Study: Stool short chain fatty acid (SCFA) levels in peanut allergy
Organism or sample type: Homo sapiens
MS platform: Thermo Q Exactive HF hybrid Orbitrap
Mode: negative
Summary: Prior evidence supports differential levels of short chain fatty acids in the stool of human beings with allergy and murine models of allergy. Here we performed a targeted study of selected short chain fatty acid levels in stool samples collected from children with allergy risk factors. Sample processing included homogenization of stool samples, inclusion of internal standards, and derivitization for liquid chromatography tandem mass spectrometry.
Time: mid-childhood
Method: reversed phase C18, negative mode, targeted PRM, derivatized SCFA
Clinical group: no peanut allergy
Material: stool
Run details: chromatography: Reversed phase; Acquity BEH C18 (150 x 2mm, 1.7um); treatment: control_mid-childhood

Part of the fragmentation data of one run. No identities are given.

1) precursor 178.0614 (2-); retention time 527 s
65.0132 409
65.9972 377
67.0288 244
68.0129 262
81.0446 359
82.0399 1000
91.0288 246
95.0236 273
106.0396 255
107.0237 333
108.0551 280
109.0397 687
110.0347 341
119.0236 430
121.0393 372
133.0398 258
135.0552 347
136.0501 678
137.0347 302
151.0498 753
151.0616 502
178.0610 769

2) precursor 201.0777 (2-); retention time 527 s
65.0134 382
65.9973 196
66.0085 213
81.0447 141
82.0396 215
91.0286 202
92.0240 212
105.0443 195
106.0397 253
121.0389 169
130.0397 145
132.0554 409
133.0394 319
133.0507 148
147.0550 303
147.0666 179
156.0551 235
159.0662 153
160.0508 339
174.0652 1000
174.0789 148
201.0765 741

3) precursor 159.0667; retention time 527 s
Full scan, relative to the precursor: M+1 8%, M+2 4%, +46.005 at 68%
65.0133 314
65.9973 52
66.0085 58
68.0129 47
70.9976 56
86.9926 97
89.0134 98
90.0336 78
91.0289 135
92.0240 56
102.9875 172
105.0446 92
106.0399 493
114.9877 93
116.0244 90
118.0398 342
119.0477 218
130.9825 508
132.0190 72
132.0555 1000
144.0432 56
159.0668 785

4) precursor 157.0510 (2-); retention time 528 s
52.5070 17
56.4940 13
59.0739 20
64.4519 14
65.0133 245
67.0288 17
76.9644 14
81.0444 32
86.0230 16
88.0181 23
89.0133 179
91.0289 130
102.0084 14
105.0444 20
106.0400 27
115.0290 425
116.0241 110
129.0321 18
130.0399 1000
144.2830 15
157.0509 822
165.7067 13

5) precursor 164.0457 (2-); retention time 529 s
65.0134 389
65.9974 550
81.0446 382
82.0399 824
83.0237 413
91.0289 656
94.0287 251
94.0402 255
95.0239 418
106.0399 272
109.0396 247
119.0240 242
120.0559 315
121.0397 410
121.0508 519
122.0349 675
122.0544 210
123.0551 230
134.0349 212
136.0504 270
137.0349 1000
164.0448 700

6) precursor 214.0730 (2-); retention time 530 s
65.0134 306
82.0397 132
91.0289 166
106.0397 406
109.0394 131
119.0242 128
130.0397 289
132.0555 117
133.0396 139
134.0349 176
144.0556 285
145.0508 161
146.0344 253
157.0511 161
160.0506 607
171.0668 229
172.0504 179
172.0625 187
173.0464 236
187.0616 1000
187.0982 137
214.0733 528

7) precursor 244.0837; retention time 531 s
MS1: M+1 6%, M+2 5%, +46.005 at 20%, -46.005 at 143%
65.0131 564
65.9971 575
66.0082 395
82.0398 691
83.0236 798
89.0148 291
105.0435 359
106.0393 1000
109.0388 452
122.0340 417
132.0549 361
134.0340 520
147.0660 445
148.0504 556
160.0500 549
174.0656 435
187.0606 539
189.9698 320
190.0612 747
201.0762 414
217.0715 879
244.0830 782

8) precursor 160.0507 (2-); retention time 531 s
65.0132 151
65.9972 98
66.0086 84
81.0446 42
82.0400 50
89.0134 43
91.0289 230
92.0241 72
105.0447 44
106.0397 164
107.0239 45
118.0288 56
118.0399 104
119.0240 168
120.0318 70
120.0432 88
130.0402 65
131.9839 50
132.0555 96
133.0396 506
133.0510 1000
160.0500 371

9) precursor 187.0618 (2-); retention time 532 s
65.0132 313
65.9974 132
66.0086 116
68.0129 73
91.0290 206
106.0396 152
117.0445 81
118.0395 183
119.0240 155
121.0506 372
130.0400 129
132.0558 117
133.0400 505
133.0509 106
134.0347 84
142.0398 93
144.0557 145
145.0512 192
146.0346 168
147.0428 128
160.0502 1000
187.0613 582

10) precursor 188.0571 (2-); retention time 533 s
65.0133 454
65.9972 315
66.0085 195
82.0398 622
91.0288 208
92.0241 262
106.0398 336
118.0400 511
119.0239 333
120.0554 275
121.0509 227
122.0346 300
125.0342 197
134.0340 478
145.0509 348
146.0346 253
146.0710 604
147.0667 229
148.0378 224
161.0458 1000
161.0821 280
188.0594 461

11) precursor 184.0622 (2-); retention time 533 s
58.0286 21
65.0133 199
89.0128 26
91.0287 52
92.0241 22
94.0281 24
106.0402 83
109.0391 21
113.0343 43
115.0293 95
116.0242 63
130.0399 231
131.0349 24
132.0554 34
138.0668 22
142.0398 103
143.0235 23
143.0353 47
144.0424 118
156.0555 24
157.0510 1000
184.0632 133

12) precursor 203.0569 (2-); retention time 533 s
65.0132 600
65.9973 703
82.0395 483
83.0236 462
91.0287 453
93.0081 329
94.0286 329
105.0442 489
106.0396 585
119.0237 329
120.0552 559
121.0393 359
132.0551 671
133.0394 620
133.0508 688
134.0345 733
148.0500 466
161.0826 416
162.0653 423
176.0442 1000
176.0813 971
203.0552 729
